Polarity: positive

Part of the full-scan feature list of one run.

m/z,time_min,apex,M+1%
524.527,16.77,3.2e1,-
690.683,16.77,2.8e1,-
534.501,16.77,2.3e1,-
603.574,16.77,2.3e1,-
102.097,16.77,1.9e1,-
436.363,16.77,1.6e1,-
731.743,16.77,1.1e1,-
618.599,16.78,4.0e1,-
619.596,16.78,3.2e1,-
594.616,16.79,4.9e1,-
566.576,16.79,4.3e1,-
620.616,16.79,4.1e1,-
638.653,16.79,2.7e1,-
551.535,16.79,2.2e1,-
537.178,16.79,5.3e1,-
538.173,16.79,4.4e1,-
609.619,16.79,3.4e1,-
674.658,16.79,3.2e1,-
522.507,16.79,2.2e1,-
492.471,16.79,9.5e0,-
582.609,16.80,4.3e1,-
620.624,16.80,4.2e1,-
581.593,16.80,2.8e1,-
661.648,16.80,2.5e1,-
228.197,16.80,1.2e1,-
693.716,16.80,1.1e1,-
157.089,16.80,9.7e0,-
526.530,16.81,3.2e1,-
574.537,16.81,1.9e1,-
571.504,16.81,1.5e1,-
250.187,16.81,1.2e1,-
553.567,16.82,2.3e1,-
687.668,16.82,1.9e1,-
625.657,16.82,1.8e1,-
575.429,16.82,1.6e1,-
535.499,16.82,1.4e1,-
543.463,16.82,1.1e1,-
636.646,16.83,4.5e1,-
610.634,16.83,4.1e1,-
676.665,16.83,2.9e1,-
637.636,16.83,2.9e1,-
651.652,16.83,2.8e1,-
596.621,16.84,3.9e1,59
217.115,16.84,2.1e1,-
655.589,16.84,2.0e1,-
669.628,16.84,1.6e1,-
105.962,16.84,1.6e1,-
541.571,16.84,1.1e1,-
594.598,16.84,5.8e1,-
550.538,16.84,4.3e1,-
647.640,16.84,2.8e1,-
628.592,16.84,2.5e1,-
552.557,16.85,3.9e1,-
644.609,16.85,3.2e1,-
146.989,16.85,3.2e1,-
634.628,16.86,4.4e1,-
554.572,16.86,4.2e1,-
593.572,16.86,3.9e1,-
607.592,16.86,3.8e1,-
518.475,16.86,1.8e1,-
557.486,16.86,9.3e0,-
112.116,16.86,9.1e0,-
622.635,16.87,5.0e1,-
636.656,16.87,3.8e1,-
646.628,16.87,3.4e1,-
548.531,16.87,3.2e1,-
595.606,16.87,2.6e1,-
614.561,16.87,2.5e1,-
103.961,16.87,1.9e1,-
279.168,16.87,1.4e1,-
620.616,16.88,5.0e1,-
578.576,16.88,5.0e1,-
670.625,16.88,3.0e1,-
602.570,16.88,3.0e1,-
688.672,16.88,2.7e1,-
572.532,16.88,2.0e1,-
642.590,16.88,2.0e1,-
580.585,16.89,5.4e1,-
618.610,16.89,4.1e1,-
603.568,16.89,3.2e1,-
679.654,16.89,2.5e1,-
700.668,16.89,2.3e1,-
568.582,16.90,3.9e1,-
549.514,16.90,2.3e1,-
564.559,16.90,4.2e1,-
565.560,16.90,2.8e1,-
714.673,16.90,2.0e1,-
724.689,16.90,1.1e1,-
592.589,16.91,6.1e1,-
273.179,16.91,3.4e1,-
630.597,16.91,3.2e1,-
514.538,16.91,9.1e0,-
486.288,16.91,8.3e0,-
632.630,16.92,4.2e1,-
624.641,16.92,3.7e1,-
579.582,16.92,3.0e1,-
647.635,16.92,2.4e1,-
522.508,16.92,1.8e1,-
629.593,16.92,1.4e1,-
226.967,16.92,1.4e1,-
606.607,16.93,6.0e1,-
567.573,16.93,2.7e1,-
681.612,16.93,1.3e1,-
569.596,16.93,1.2e1,-
635.633,16.94,3.9e1,-
525.531,16.94,1.4e1,-
613.567,16.94,1.0e1,-
578.568,16.95,3.9e1,-
638.658,16.95,3.7e1,-
540.561,16.95,2.0e1,-
526.438,16.95,1.5e1,-
571.486,16.95,1.4e1,-
556.597,16.95,1.4e1,-
509.495,16.95,1.2e1,-
708.744,16.95,1.2e1,-
518.469,16.95,1.1e1,-
569.479,16.95,1.0e1,-
256.236,16.95,2.5e1,-
686.664,16.95,2.1e1,-
690.713,16.95,2.1e1,-
526.555,16.95,2.0e1,-
658.631,16.96,3.2e1,-
679.721,16.96,2.4e1,-
487.371,16.97,2.0e1,-
641.578,16.97,1.8e1,-
208.176,16.97,1.7e1,-
109.104,16.97,1.1e1,-
611.540,16.98,1.4e1,-
376.332,16.99,5.2e1,29
339.792,16.99,3.7e1,-
296.306,16.99,1.5e1,-
268.275,17.00,4.4e1,-
242.222,17.00,3.7e1,-
336.332,17.00,3.3e1,-
212.204,17.00,3.2e1,-
193.166,17.01,6.0e1,19
211.179,17.01,5.1e1,-
175.154,17.01,4.7e1,-
173.139,17.01,2.6e1,-
251.191,17.01,5.1e1,-
619.444,17.01,1.8e1,-
577.576,17.01,1.5e1,-
494.495,17.03,1.3e1,-
674.652,17.04,3.3e1,-
583.607,17.04,1.7e1,-
711.656,17.04,1.5e1,-
728.716,17.04,1.5e1,-
564.560,17.06,5.3e1,-
623.641,17.06,4.4e1,-
603.572,17.06,3.6e1,-
637.655,17.06,3.2e1,-
638.670,17.06,3.0e1,-
696.648,17.06,2.5e1,-
648.642,17.06,5.1e1,-
621.612,17.06,4.0e1,-
628.586,17.06,3.0e1,-
129.996,17.06,2.0e1,-
519.482,17.06,1.8e1,-
687.667,17.06,1.8e1,-
641.700,17.06,9.1e0,-
660.642,17.07,5.1e1,-
595.604,17.07,3.4e1,-
642.600,17.07,3.0e1,-
586.539,17.07,2.7e1,-
561.519,17.07,2.7e1,-
702.697,17.07,2.6e1,-
149.029,17.07,1.5e1,-
646.630,17.08,5.5e1,-
568.588,17.08,4.7e1,-
652.682,17.08,4.2e1,-
579.562,17.08,4.0e1,-
656.614,17.08,3.3e1,-
619.611,17.08,3.2e1,-
572.517,17.08,2.2e1,-
537.522,17.08,2.0e1,-
607.599,17.09,4.2e1,-
573.516,17.09,2.4e1,-
754.703,17.09,1.6e1,-
111.020,17.09,1.1e1,-
564.553,17.10,5.7e1,-
594.598,17.10,5.4e1,-
596.615,17.10,5.1e1,-
695.527,17.10,4.4e1,-
581.601,17.10,3.8e1,-
565.553,17.10,3.7e1,-
611.626,17.10,2.8e1,-
700.689,17.10,2.6e1,-
510.511,17.10,2.5e1,-
556.582,17.10,2.5e1,-
547.507,17.10,2.5e1,-
355.299,17.10,2.1e1,-
533.501,17.10,1.5e1,-
105.957,17.10,1.3e1,-
618.612,17.11,5.7e1,-
550.550,17.11,4.8e1,-
563.548,17.11,3.2e1,-
675.660,17.11,2.9e1,-
633.626,17.11,2.8e1,-
680.703,17.11,2.6e1,-
441.309,17.11,2.4e1,-
